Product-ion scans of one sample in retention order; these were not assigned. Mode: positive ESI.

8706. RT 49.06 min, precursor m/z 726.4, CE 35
Dominant: 609.3; 613.4; 627.3; 707.4
Intermediate: 470.7; 596.7; 614.6; 646.8; 655.4; 708.5

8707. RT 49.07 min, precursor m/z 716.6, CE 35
Dominant: 355.1; 554.2; 575.6
Intermediate: 503.3; 504.4; 554.9; 574.9; 604.4; 618.4; 660.4

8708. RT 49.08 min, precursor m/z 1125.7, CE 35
Dominant: 1066.6; 1067.6
Intermediate: 995.6; 996.7; 1106.7; 1107.7
Minor: 1038.6; 1039.6; 1096.7; 1097.7

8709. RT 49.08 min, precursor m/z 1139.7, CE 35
Dominant: 1081.6; 1121.6
Minor: 1010.5; 1053.7; 1111.7

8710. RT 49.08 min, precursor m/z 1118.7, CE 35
Dominant: 736.5; 948.5; 1004.3; 1091.8
Intermediate: 877.6; 916.4; 918.7; 961.6; 1060.6; 1075.6

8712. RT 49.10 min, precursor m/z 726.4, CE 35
Dominant: 371.2; 597.4; 609.4; 613.4; 614.4; 627.4; 628.7; 708.1; 710.5
Intermediate: 464.3

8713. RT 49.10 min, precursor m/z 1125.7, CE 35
Dominant: 1066.6; 1067.6
Intermediate: 995.6; 996.7; 1106.7; 1107.7
Minor: 1038.7; 1039.6; 1096.7; 1097.8

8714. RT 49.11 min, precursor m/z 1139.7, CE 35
Dominant: 1081.6; 1121.6
Minor: 1010.6; 1053.7; 1111.7

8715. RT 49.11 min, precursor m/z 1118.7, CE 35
Dominant: 1091.6
Intermediate: 736.2; 779.6; 863.4; 962.7; 994.5; 1006.6; 1008.7; 1023.6; 1090.0

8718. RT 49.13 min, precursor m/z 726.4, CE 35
Dominant: 596.5; 613.5; 627.4; 708.3
Intermediate: 315.6; 612.8; 614.3; 675.3; 707.3; 709.3

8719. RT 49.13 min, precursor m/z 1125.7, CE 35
Dominant: 1066.5; 1067.6
Intermediate: 995.6; 996.6; 1106.8; 1107.7
Minor: 1038.7; 1039.8; 1096.6; 1097.6

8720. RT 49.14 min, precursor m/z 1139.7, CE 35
Dominant: 1081.6; 1121.6
Intermediate: 1081.0
Minor: 1010.5; 1053.7; 1111.7

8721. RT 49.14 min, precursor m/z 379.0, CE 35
Dominant: 310.1; 310.9

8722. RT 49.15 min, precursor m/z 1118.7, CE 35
Dominant: 763.7; 877.4; 1008.5; 1091.6
Intermediate: 880.4; 948.5; 962.6; 1034.3; 1075.6; 1090.7

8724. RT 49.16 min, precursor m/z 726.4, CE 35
Dominant: 613.4; 627.6; 628.7; 707.3; 708.4
Intermediate: 596.3; 609.3; 614.6; 636.4; 645.6

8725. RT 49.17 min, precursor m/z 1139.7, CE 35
Dominant: 1081.6; 1121.6
Minor: 1010.6; 1053.6; 1111.7

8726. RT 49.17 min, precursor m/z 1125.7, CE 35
Dominant: 1066.6; 1067.6
Intermediate: 996.6; 1106.6; 1107.7
Minor: 864.5; 995.6; 1039.7; 1096.7; 1097.7

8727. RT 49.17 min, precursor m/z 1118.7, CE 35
Dominant: 864.2; 876.6; 877.4; 962.7; 1008.6; 1075.7; 1089.6; 1090.8; 1091.8
Intermediate: 595.6

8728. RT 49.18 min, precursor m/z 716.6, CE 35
Dominant: 575.5
Intermediate: 341.2; 429.0; 444.8; 500.3; 502.3; 554.6; 618.5; 698.7; 699.6

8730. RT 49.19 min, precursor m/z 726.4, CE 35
Dominant: 613.5; 707.1
Intermediate: 408.3; 423.3; 612.8; 614.5; 627.3; 707.9; 708.5; 710.9

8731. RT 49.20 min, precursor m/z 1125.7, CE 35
Dominant: 1066.6; 1067.6
Intermediate: 995.6; 1106.7; 1107.7
Minor: 996.7; 1038.6; 1039.7; 1096.6; 1097.7

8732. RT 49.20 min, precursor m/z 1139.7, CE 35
Dominant: 1081.6; 1121.6
Minor: 1010.7; 1053.6; 1111.6

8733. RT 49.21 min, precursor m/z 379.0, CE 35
Dominant: 311.0
Intermediate: 310.0

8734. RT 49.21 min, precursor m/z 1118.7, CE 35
Dominant: 910.6; 948.7; 1008.5; 1075.6; 1090.7; 1091.7
Intermediate: 761.6; 833.5; 859.7; 946.6

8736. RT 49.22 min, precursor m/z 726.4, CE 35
Dominant: 613.5; 707.2; 708.3
Intermediate: 438.9; 596.0; 596.7; 612.8; 627.4; 628.5; 695.4

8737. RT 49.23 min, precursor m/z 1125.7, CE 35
Dominant: 1066.8; 1067.7
Intermediate: 995.6; 996.7; 1066.0; 1106.7; 1107.7
Minor: 1038.6; 1039.7; 1097.8

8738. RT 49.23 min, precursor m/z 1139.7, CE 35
Dominant: 1081.6; 1121.6
Minor: 1010.5; 1053.7; 1111.7

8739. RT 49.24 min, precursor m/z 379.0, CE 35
Dominant: 310.0; 311.0

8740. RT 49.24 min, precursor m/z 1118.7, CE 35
Dominant: 1008.4; 1044.2; 1075.9; 1091.6
Intermediate: 602.6; 763.4; 914.8; 931.5; 948.7; 1046.6

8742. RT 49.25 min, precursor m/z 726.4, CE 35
Dominant: 596.4; 608.5; 609.3; 613.5; 627.4; 707.3; 708.4
Intermediate: 595.6; 597.5; 612.8

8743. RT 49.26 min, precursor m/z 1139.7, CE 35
Dominant: 1081.6; 1121.6
Minor: 1010.7; 1053.6; 1082.5; 1111.6

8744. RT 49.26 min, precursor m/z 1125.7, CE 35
Dominant: 1066.6; 1067.6
Intermediate: 995.6; 996.5; 1065.7; 1106.6; 1107.6
Minor: 1039.7; 1096.7; 1097.7

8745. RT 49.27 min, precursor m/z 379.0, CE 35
Dominant: 310.0; 311.0

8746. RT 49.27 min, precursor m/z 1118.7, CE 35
Dominant: 1089.8; 1091.7
Intermediate: 723.3; 782.4; 865.4; 910.6; 1006.8; 1061.6; 1075.8; 1101.7

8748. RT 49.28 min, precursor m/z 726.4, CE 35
Dominant: 609.4; 613.4; 627.4; 628.4; 707.4; 708.5
Intermediate: 238.3; 362.3; 375.4; 597.6

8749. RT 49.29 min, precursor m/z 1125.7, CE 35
Dominant: 1066.6; 1067.6
Intermediate: 996.6; 1106.6; 1107.6
Minor: 995.7; 1039.6; 1097.7

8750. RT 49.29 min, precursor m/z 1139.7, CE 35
Dominant: 1081.5; 1121.6
Minor: 1010.7; 1053.6; 1111.6

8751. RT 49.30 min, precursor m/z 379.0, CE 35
Dominant: 310.0; 311.0

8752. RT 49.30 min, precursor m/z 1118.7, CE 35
Dominant: 1090.0; 1091.6
Intermediate: 542.5; 756.2; 877.4; 889.4; 910.8; 985.5; 1026.4; 1075.9

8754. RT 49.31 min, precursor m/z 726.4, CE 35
Dominant: 613.5; 627.5; 707.3
Intermediate: 371.2; 585.3; 596.4; 609.3; 614.4; 628.4; 708.2

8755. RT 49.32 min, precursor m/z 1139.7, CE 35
Dominant: 1081.6; 1121.6
Minor: 1010.6; 1053.6; 1111.6

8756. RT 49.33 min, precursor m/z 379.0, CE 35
Dominant: 310.0; 311.0

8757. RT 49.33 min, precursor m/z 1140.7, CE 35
Dominant: 1081.6; 1082.6; 1121.6; 1122.7
Minor: 1010.5; 1011.6; 1053.6; 1054.6; 1111.6; 1112.7

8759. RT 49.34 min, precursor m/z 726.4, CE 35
Dominant: 609.5; 612.8; 613.5; 614.3; 627.3; 628.6; 632.6; 707.3; 708.5
Intermediate: 527.4

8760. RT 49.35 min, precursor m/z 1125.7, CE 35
Dominant: 1066.6; 1067.6
Intermediate: 995.6; 996.6; 1106.7; 1107.7
Minor: 1038.7; 1039.7; 1096.6; 1097.8

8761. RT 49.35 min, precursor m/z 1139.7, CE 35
Dominant: 1081.6; 1121.6
Minor: 1010.5; 1053.6; 1082.5; 1111.6

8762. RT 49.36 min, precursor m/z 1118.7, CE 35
Dominant: 1008.5; 1091.9
Intermediate: 533.9; 539.4; 716.4; 736.6; 881.4; 963.5; 1003.9; 1034.1

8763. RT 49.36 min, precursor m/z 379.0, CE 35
Dominant: 310.0; 311.0

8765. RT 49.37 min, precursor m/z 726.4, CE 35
Dominant: 596.3; 609.8; 613.3; 614.6; 627.5; 631.7; 707.3
Intermediate: 399.3; 597.4; 680.2

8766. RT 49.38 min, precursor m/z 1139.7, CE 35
Dominant: 1081.6; 1121.6
Minor: 1010.5; 1053.5; 1111.6

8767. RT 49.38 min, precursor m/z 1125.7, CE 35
Dominant: 1066.6; 1067.6
Intermediate: 995.6; 1106.6; 1107.6
Minor: 899.4; 996.6; 1038.7; 1096.7; 1097.8

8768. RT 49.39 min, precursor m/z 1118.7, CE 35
Dominant: 1089.5; 1091.7; 1100.7
Intermediate: 474.1; 736.5; 768.6; 876.2; 877.3; 909.8; 1008.6

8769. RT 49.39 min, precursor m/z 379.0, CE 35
Dominant: 310.0; 311.0

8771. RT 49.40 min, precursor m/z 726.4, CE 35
Dominant: 596.5; 608.7; 609.4; 613.0; 613.6; 614.6; 627.4; 707.4; 708.2
Intermediate: 597.4

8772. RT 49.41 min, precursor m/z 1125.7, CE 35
Dominant: 1066.6; 1067.6
Intermediate: 995.6; 996.6; 1106.6; 1107.7
Minor: 1038.5; 1039.6; 1096.6; 1097.7

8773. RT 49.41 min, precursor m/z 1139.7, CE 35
Dominant: 1081.6; 1121.6
Minor: 1010.6; 1053.6; 1111.7

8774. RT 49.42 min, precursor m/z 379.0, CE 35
Dominant: 310.1; 310.9

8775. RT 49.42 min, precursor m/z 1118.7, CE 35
Dominant: 877.4; 1008.3; 1090.6; 1091.8
Intermediate: 623.6; 782.4; 1007.5; 1033.5; 1089.4; 1101.7

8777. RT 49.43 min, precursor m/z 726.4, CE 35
Dominant: 469.2; 565.1; 582.4; 613.3; 614.6; 627.2; 708.2
Intermediate: 275.4; 441.4; 632.6

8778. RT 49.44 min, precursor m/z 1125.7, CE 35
Dominant: 1066.7; 1067.6
Intermediate: 996.6; 1106.8; 1107.7
Minor: 995.4; 1038.7; 1039.7; 1065.7; 1097.6

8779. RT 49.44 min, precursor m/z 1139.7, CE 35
Dominant: 1081.6; 1121.6
Minor: 1010.5; 1053.6; 1111.6

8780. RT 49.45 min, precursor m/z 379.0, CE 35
Dominant: 310.1; 311.0

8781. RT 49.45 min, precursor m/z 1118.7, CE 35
Dominant: 1008.6; 1091.6
Intermediate: 609.3; 749.4; 962.4; 986.7; 1007.7; 1072.5; 1075.5; 1089.8

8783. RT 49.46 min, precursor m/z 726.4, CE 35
Dominant: 613.3; 627.5; 708.5
Intermediate: 429.1; 609.2; 641.6; 651.4; 680.3; 689.6; 707.3

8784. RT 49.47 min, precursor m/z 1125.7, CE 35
Dominant: 1066.6; 1067.6
Intermediate: 995.7; 996.7; 1106.6; 1107.6
Minor: 1038.7; 1039.6; 1096.8; 1097.7

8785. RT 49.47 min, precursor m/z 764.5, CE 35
Dominant: 585.5
Intermediate: 567.5; 622.5; 634.3; 651.5; 652.5; 711.4; 729.3; 731.3; 746.4

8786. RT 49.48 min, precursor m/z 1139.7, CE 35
Dominant: 1081.6; 1121.6
Intermediate: 1010.5
Minor: 1053.7; 1082.5; 1111.5

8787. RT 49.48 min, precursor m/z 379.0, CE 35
Dominant: 310.0; 311.0

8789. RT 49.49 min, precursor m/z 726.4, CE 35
Dominant: 613.5; 627.4; 707.2; 708.3
Intermediate: 445.2; 595.7; 598.1; 612.4; 614.3; 649.8

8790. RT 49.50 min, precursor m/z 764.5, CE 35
Dominant: 585.5
Intermediate: 333.2; 335.2; 553.9; 567.3; 651.4; 652.6; 745.4; 746.5; 747.3

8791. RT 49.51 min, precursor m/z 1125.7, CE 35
Dominant: 1066.6; 1067.6
Intermediate: 995.7; 1106.6; 1107.7
Minor: 996.6; 1038.7; 1039.6; 1096.5; 1097.6

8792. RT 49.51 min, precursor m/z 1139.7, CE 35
Dominant: 1081.6; 1121.6
Minor: 1010.5; 1053.6; 1111.6

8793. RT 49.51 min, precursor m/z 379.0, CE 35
Dominant: 310.0; 311.0

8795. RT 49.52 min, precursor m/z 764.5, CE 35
Dominant: 567.4; 585.4
Intermediate: 335.3; 622.3; 623.2; 651.5; 652.4; 731.2; 745.7; 746.5

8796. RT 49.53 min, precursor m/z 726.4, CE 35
Dominant: 455.4; 609.2; 613.5; 614.6; 627.4; 707.4
Intermediate: 507.0; 539.4; 588.1; 708.2

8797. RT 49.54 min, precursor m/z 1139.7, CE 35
Dominant: 1081.6; 1121.6
Minor: 1010.6; 1053.6; 1082.6; 1111.6

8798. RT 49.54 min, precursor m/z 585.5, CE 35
Dominant: 493.4; 567.4
Intermediate: 461.2; 475.4; 487.3; 501.4; 511.5; 515.5; 529.4; 549.5

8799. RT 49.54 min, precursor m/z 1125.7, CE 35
Dominant: 1066.7; 1067.7
Intermediate: 995.6; 996.7; 1066.0; 1106.6; 1107.6
Minor: 1039.6; 1096.7; 1097.7

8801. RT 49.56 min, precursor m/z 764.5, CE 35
Dominant: 585.5
Intermediate: 309.3; 335.3; 497.1; 567.5; 621.7; 651.3; 652.5; 729.2; 746.4

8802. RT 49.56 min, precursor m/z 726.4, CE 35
Dominant: 413.0; 612.3; 613.5; 614.8; 627.9; 670.5; 707.5; 708.8
Intermediate: 445.6; 640.4

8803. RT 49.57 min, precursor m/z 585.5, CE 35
Dominant: 493.4; 567.5
Intermediate: 461.4; 475.5; 487.5; 501.3; 511.5; 515.5; 529.5; 549.6

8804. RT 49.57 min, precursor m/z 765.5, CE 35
Dominant: 586.5; 653.6; 667.5; 747.2
Intermediate: 337.3; 493.6; 593.6; 635.3; 655.3; 675.6

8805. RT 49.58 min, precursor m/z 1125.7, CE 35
Dominant: 1066.7; 1067.6
Intermediate: 995.7; 1065.9; 1106.6; 1107.7
Minor: 996.7; 1038.7; 1039.7; 1096.6

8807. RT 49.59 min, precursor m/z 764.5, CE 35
Dominant: 585.5
Intermediate: 307.2; 335.4; 567.5; 651.4; 652.4; 729.2
Minor: 511.3; 555.6; 746.2

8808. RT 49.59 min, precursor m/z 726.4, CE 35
Dominant: 373.3; 437.2; 498.6; 582.2; 613.6; 614.5; 627.4; 680.5; 707.5; 708.7

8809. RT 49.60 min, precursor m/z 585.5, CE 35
Dominant: 493.4; 567.5
Intermediate: 337.3; 355.3; 461.3; 475.3; 487.3; 501.4; 511.4; 515.5

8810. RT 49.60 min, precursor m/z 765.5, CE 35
Dominant: 586.5; 653.6
Intermediate: 238.8; 335.3; 469.4; 655.4; 667.4; 678.1; 719.3; 747.4

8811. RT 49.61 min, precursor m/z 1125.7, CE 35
Dominant: 1066.8; 1067.7
Intermediate: 995.7; 996.6; 1039.6; 1066.1; 1106.6; 1107.7
Minor: 1038.6; 1097.8

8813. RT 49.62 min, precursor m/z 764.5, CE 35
Dominant: 585.4
Intermediate: 335.2; 493.3; 567.5; 651.5; 652.6; 729.4; 746.2
Minor: 515.3; 541.9

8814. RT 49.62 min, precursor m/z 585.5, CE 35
Dominant: 493.4; 567.4
Intermediate: 309.3; 335.3; 475.4; 487.4; 501.4; 511.4; 515.3; 549.4

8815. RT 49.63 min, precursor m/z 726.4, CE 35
Dominant: 543.4; 544.7; 609.2; 613.4; 614.6; 628.5; 681.4; 707.4; 708.2
Intermediate: 627.7

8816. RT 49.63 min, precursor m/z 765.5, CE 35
Dominant: 586.4; 653.5; 747.1
Intermediate: 429.4; 540.7; 635.7; 652.7; 667.3; 723.0; 730.3

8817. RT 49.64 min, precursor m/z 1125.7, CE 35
Dominant: 1066.7; 1067.6
Intermediate: 995.5; 1066.0; 1106.6; 1107.6
Minor: 864.5; 996.6; 1038.8; 1096.7

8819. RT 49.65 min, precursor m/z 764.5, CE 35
Dominant: 585.5
Intermediate: 335.4; 511.4; 567.4; 584.8; 650.9; 652.0; 652.7; 729.3; 746.3

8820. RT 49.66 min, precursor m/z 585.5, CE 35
Dominant: 493.4; 567.5
Intermediate: 241.3; 309.3; 461.4; 475.4; 501.5; 511.5; 529.5; 549.4

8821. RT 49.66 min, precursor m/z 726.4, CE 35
Dominant: 295.4; 334.4; 572.3; 613.4; 707.5
Intermediate: 279.0; 363.4; 614.4; 615.0; 695.3

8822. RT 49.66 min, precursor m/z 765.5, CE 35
Dominant: 540.5; 586.4; 653.5; 655.3; 667.5; 747.4
Intermediate: 541.2; 568.6; 656.3; 718.8

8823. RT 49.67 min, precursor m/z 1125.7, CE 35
Dominant: 1066.7; 1067.6
Intermediate: 995.6; 996.6; 1066.0; 1106.7; 1107.7
Minor: 1038.6; 1039.6; 1097.6

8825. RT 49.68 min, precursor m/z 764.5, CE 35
Dominant: 585.4
Intermediate: 567.5; 651.4; 729.3
Minor: 307.3; 309.3; 335.4; 503.4; 652.5; 746.6

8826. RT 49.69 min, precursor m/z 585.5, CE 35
Dominant: 493.4; 567.4
Intermediate: 309.4; 461.4; 473.3; 475.4; 501.4; 511.5; 529.3; 549.3

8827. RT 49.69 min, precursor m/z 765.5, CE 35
Dominant: 586.4; 653.4; 667.3
Intermediate: 506.4; 513.0; 540.1; 617.9; 655.5; 733.7; 747.1

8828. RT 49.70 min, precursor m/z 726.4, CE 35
Dominant: 367.4; 413.3; 515.6; 613.6; 666.5; 690.5; 703.1; 707.9; 708.6; 709.6

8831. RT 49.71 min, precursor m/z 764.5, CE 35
Dominant: 585.4
Intermediate: 335.2; 567.4; 651.5; 652.5; 729.3
Minor: 337.4; 493.3; 603.3; 723.5

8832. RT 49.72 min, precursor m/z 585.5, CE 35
Dominant: 493.4; 567.5
Intermediate: 335.4; 461.3; 475.4; 487.5; 501.4; 511.5; 529.4; 549.5

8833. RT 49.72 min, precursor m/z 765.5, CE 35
Dominant: 586.2; 653.6; 747.6
Intermediate: 284.5; 535.3; 568.4; 586.8; 655.5; 738.2; 746.9

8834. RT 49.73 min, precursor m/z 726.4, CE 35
Dominant: 244.4; 315.2; 390.2; 612.4; 622.6; 627.5; 657.0; 682.1; 707.2; 710.6

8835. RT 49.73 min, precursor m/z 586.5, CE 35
Dominant: 493.4; 494.5; 567.4; 568.5
Intermediate: 475.4; 476.4; 501.4; 511.4; 512.5; 529.4

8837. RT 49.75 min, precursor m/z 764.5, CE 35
Dominant: 585.4
Intermediate: 307.2; 335.2; 567.5; 651.4; 652.5; 729.3
Minor: 305.4; 493.5; 746.5

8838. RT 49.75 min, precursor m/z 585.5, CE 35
Dominant: 493.4; 567.4
Intermediate: 337.4; 461.4; 473.4; 475.5; 487.4; 501.4; 511.4; 549.4

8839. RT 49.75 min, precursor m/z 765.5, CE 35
Dominant: 586.5; 593.3; 653.5; 655.4; 667.7; 747.4
Intermediate: 540.6; 609.6; 680.1; 730.1

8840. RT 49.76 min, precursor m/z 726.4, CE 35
Dominant: 239.5; 370.4; 614.5; 707.3; 708.3
Intermediate: 479.4; 596.7; 601.4; 613.5; 627.3

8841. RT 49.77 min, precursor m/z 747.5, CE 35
Dominant: 585.4; 729.4
Intermediate: 573.4; 635.4; 693.4; 711.4; 730.4
Minor: 315.2; 403.2; 597.2

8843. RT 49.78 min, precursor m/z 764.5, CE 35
Dominant: 585.4
Intermediate: 567.5; 652.5; 729.2
Minor: 335.3; 489.2; 651.4; 725.7; 745.4; 746.5

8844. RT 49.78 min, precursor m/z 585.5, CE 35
Dominant: 493.4; 567.4
Intermediate: 461.4; 475.5; 487.5; 501.3; 511.5; 515.4; 529.5; 549.4

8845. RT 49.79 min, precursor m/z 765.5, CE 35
Dominant: 585.4; 586.5; 653.5; 655.4
Intermediate: 523.5; 617.4; 636.4; 667.3; 730.1; 747.3

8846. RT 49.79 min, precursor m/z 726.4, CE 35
Dominant: 371.6; 415.7; 465.5; 612.4; 613.5; 614.4; 628.6; 654.5; 682.8; 708.8

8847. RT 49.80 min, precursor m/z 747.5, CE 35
Dominant: 585.2; 635.5; 711.4; 729.3
Intermediate: 469.1; 585.9; 627.5; 669.7; 701.3; 730.2

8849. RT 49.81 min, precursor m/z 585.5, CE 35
Dominant: 493.4; 567.4
Intermediate: 461.4; 475.3; 487.3; 501.4; 511.4; 515.4; 529.4; 549.5

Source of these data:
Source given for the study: Brassica oleracea var. capitata
MS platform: LTQ-FT (Thermo Fisher Scientific)
This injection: cultivar: YR Seisyun; tissue: leaf; organism: Brassica oleracea var. capitata
Project: Effect of compost for cabbage metabolites
Repository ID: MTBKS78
